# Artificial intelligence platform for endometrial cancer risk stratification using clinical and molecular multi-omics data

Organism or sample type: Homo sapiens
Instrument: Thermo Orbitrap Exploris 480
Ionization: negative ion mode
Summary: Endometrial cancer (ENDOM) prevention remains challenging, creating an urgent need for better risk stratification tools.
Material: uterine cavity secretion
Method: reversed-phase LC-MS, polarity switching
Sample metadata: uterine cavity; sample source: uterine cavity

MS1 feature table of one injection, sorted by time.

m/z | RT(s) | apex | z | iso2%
83.025 | 366 | 3.1e6 | - | -
197.079 | 366 | 3.1e6 | - | -
201.113 | 366 | 2.6e6 | - | -
387.185 | 366 | 2.4e6 | 1 | -
387.026 | 366 | 1.2e6 | - | -
335.101 | 366 | 1.0e6 | - | -
127.001 | 366 | 9.9e5 | - | -
385.169 | 366 | 9.3e5 | - | -
431.291 | 366 | 8.9e5 | - | -
225.113 | 366 | 7.9e5 | - | -
92.320 | 366 | 7.4e5 | - | -
399.286 | 366 | 7.1e5 | - | -
185.118 | 366 | 5.8e5 | - | -
709.235 | 366 | 5.1e5 | - | -
253.108 | 367 | 3.2e6 | - | -
291.244 | 367 | 2.7e6 | 1 | -
563.214 | 367 | 1.1e6 | - | -
223.020 | 367 | 8.9e5 | - | -
432.295 | 367 | 5.0e5 | - | -
275.090 | 367 | 5.0e5 | - | -
597.235 | 367 | 2.3e6 | 1 | -
305.023 | 367 | 1.8e6 | - | -
213.113 | 367 | 1.4e6 | - | -
299.103 | 367 | 8.4e5 | - | -
619.216 | 367 | 6.6e5 | - | -
211.134 | 367 | 5.4e5 | - | -
310.658 | 367 | 4.7e5 | - | -
227.108 | 368 | 1.9e6 | - | -
301.144 | 368 | 1.3e6 | 1 | -
245.049 | 369 | 2.1e6 | - | -
541.265 | 369 | 1.9e6 | 1 | -
893.909 | 369 | 4.3e5 | 2 | -
199.134 | 369 | 6.9e5 | - | -
311.666 | 369 | 6.9e5 | 2 | -
413.200 | 369 | 6.7e5 | - | -
345.146 | 369 | 5.4e5 | - | -
152.035 | 369 | 5.3e5 | - | -
149.061 | 369 | 5.2e5 | - | -
301.119 | 370 | 1.5e6 | 1 | -
254.106 | 370 | 1.4e6 | - | -
